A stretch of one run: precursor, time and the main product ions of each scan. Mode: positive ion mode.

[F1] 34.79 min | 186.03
88.0224 100
163.0186 97
181.0293 76
83.0863 7
130.9401 5

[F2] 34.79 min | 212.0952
212.0954 100
88.0767 12
90.0919 12
134.8337 6
156.9747 5
73.0034 5
102.9582 5
53.9178 4
50.9112 4

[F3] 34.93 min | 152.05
152.0476 100
59.0740 32
58.0662 29
127.9018 3

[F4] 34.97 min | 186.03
88.0223 100
163.0186 96
181.0295 68
98.0130 5

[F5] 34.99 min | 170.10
170.0968 100
89.0717 68
72.0453 36
83.0864 7
51.0028 3

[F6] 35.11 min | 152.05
152.0476 100
59.0740 31
58.0662 25
116.8707 2
66.0783 2

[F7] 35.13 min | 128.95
128.9539 100
62.9827 36
55.0553 13
84.9407 5
60.9246 5

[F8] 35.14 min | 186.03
163.0187 100
88.0225 92
181.0294 84
83.0867 10
130.9394 8
57.9014 5

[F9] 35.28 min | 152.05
152.0477 100
59.0740 33
58.0663 21
79.5861 2
54.7114 2
57.0997 2
58.3204 2

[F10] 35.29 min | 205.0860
149.0237 100
57.0707 16
116.0534 10

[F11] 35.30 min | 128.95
128.9539 100
62.9828 30
55.0553 14
64.9919 6

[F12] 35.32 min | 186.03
163.0186 100
88.0224 95
181.0294 65
83.0862 8
130.9396 7
107.1004 5
87.9826 5
64.9785 5

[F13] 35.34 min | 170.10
170.0968 100
89.0718 81
72.0455 42
83.0864 6

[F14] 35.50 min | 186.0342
88.0224 100
163.0185 79
181.0291 43
83.0862 19
62.9149 6
121.0084 6
144.8310 5
51.0011 4

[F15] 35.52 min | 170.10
170.0966 100
89.0718 81
72.0453 43
83.0861 6
55.0553 4

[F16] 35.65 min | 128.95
62.9827 100
55.0553 56
61.0028 23
114.1412 21
63.0701 20

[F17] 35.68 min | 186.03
163.0186 100
88.0222 96
181.0294 72
83.0865 24
140.9881 6

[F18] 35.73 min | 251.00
98.9849 100
241.9875 43
104.1077 8
56.0023 6

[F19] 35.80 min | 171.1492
89.0717 100
171.1494 88
72.0453 47
83.0862 4

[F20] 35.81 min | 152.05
152.0476 100
59.0740 34
58.0662 22
62.9632 2

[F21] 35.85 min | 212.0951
212.0962 100
88.0766 13
90.0922 7
62.9783 6

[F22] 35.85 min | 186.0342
88.0223 100
163.0185 80
181.0293 72
83.0863 10
116.9808 6

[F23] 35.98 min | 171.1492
171.1497 100
89.0717 98
72.0454 54
83.0862 6

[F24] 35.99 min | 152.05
152.0477 100
59.0740 30
58.0662 23
140.8848 2

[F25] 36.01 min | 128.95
62.9828 100
55.0553 46
84.0451 25
53.9171 18

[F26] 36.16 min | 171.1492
89.0718 100
171.1496 93
72.0454 45
83.0864 11

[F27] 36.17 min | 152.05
152.0479 100
59.0740 32
58.0662 28
134.0594 3
88.9461 3
80.0445 2
53.9540 2

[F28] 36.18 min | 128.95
62.9827 100
55.0554 35
59.0505 17
91.0313 17
81.8703 16
70.0920 16
69.9515 15

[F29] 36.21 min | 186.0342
88.0224 100
163.0186 78
181.0289 62
83.0865 10
129.0059 6

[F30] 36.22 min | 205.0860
149.0237 100
116.0532 20
57.0709 10
93.4636 5
84.3766 5
98.1740 5

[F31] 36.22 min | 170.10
170.0971 100
89.0718 78
72.0454 27
93.0040 4

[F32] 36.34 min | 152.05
152.0477 100
58.0662 24
59.0739 23
124.8517 2

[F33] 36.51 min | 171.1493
89.0718 100
171.1497 97
72.0453 51
83.0862 8

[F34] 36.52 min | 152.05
152.0478 100
58.0662 27
59.0740 26
63.5933 2
51.8812 2

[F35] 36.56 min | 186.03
88.0223 100
163.0184 47
181.0288 41
83.0864 7
150.9819 6
69.8794 5

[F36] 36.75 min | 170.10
170.0968 100
89.0716 72
72.0455 37
114.9622 5
78.0034 5

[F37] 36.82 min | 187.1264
88.0224 100
187.1270 42
83.0865 20
163.0184 4

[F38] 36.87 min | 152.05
152.0476 100
59.0740 35
58.0662 29
117.1522 3

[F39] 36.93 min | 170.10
170.0968 100
89.0718 85
72.0454 41
83.0870 6
135.8723 5

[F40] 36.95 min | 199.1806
74.0974 100
100.0764 28
199.1819 23
111.1174 16
69.0711 13
95.0611 5
80.8711 3
94.9296 3

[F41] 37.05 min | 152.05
152.0478 100
59.0741 33
58.0663 29
117.1419 3
150.0455 3

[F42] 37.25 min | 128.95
55.0553 100
62.9827 93
84.0453 38
124.9913 27

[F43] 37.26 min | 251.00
98.9848 100
241.9874 12
208.1053 8
203.9101 7
91.0936 6
70.0993 6
128.0653 6
57.0046 6

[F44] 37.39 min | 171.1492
89.0717 100
171.1496 98
72.0454 53
83.0865 9
70.8864 3

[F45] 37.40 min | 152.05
152.0477 100
59.0740 25
58.0661 21
70.0605 3

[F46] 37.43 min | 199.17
74.0973 100
100.0760 30
111.1175 17
69.0708 15

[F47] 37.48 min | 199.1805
74.0973 100
199.1803 32
100.0766 24
111.1174 22
69.0709 20
83.0865 4
162.0962 4
70.9112 4

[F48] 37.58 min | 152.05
152.0476 100
58.0662 27
59.0740 26
125.0983 3
50.9652 3

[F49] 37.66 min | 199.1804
74.0973 100
199.1808 33
100.0763 31
111.1177 29
69.0709 24

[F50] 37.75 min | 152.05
152.0477 100
59.0741 30
58.0661 17
51.0303 3
101.8593 3
51.0024 2

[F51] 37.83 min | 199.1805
74.0973 100
100.0761 34
199.1808 25
111.1174 20
69.0708 17

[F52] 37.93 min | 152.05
152.0478 100
59.0740 32
58.0662 25
74.9622 3
95.0867 3

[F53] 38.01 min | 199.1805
74.0974 100
100.0764 34
199.1811 25
69.0708 19
111.1175 16
72.0451 5
70.0908 4

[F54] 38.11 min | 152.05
152.0476 100
59.0740 29
58.0661 24

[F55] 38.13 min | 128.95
128.9540 100
62.9827 27
55.0552 14
86.0972 8
81.9595 7

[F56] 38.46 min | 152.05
152.0476 100
59.0740 32
58.0661 28
89.1250 3

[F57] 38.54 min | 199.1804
74.0973 100
100.0763 35
199.1813 23
111.1174 20
69.0708 20

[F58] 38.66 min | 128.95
128.9539 100
62.9827 30
55.0552 14
69.0709 10
83.0864 10
84.0452 8

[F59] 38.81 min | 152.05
152.0478 100
59.0740 30
58.0662 23
107.0861 7

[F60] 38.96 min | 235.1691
235.1701 100
179.1076 15
128.9533 11
57.0709 10
212.8507 7
71.0216 5
66.0721 5

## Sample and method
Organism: Rhodospirillales_bacterium
Mass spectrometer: Q Exactive
Preparation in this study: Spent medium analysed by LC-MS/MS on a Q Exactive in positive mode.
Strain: URHD0017
Method: Q Exactive, positive mode, LC-MS/MS
Treatment: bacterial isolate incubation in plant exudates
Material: spent medium
Project: Avena isolates exudates uptake
MassIVE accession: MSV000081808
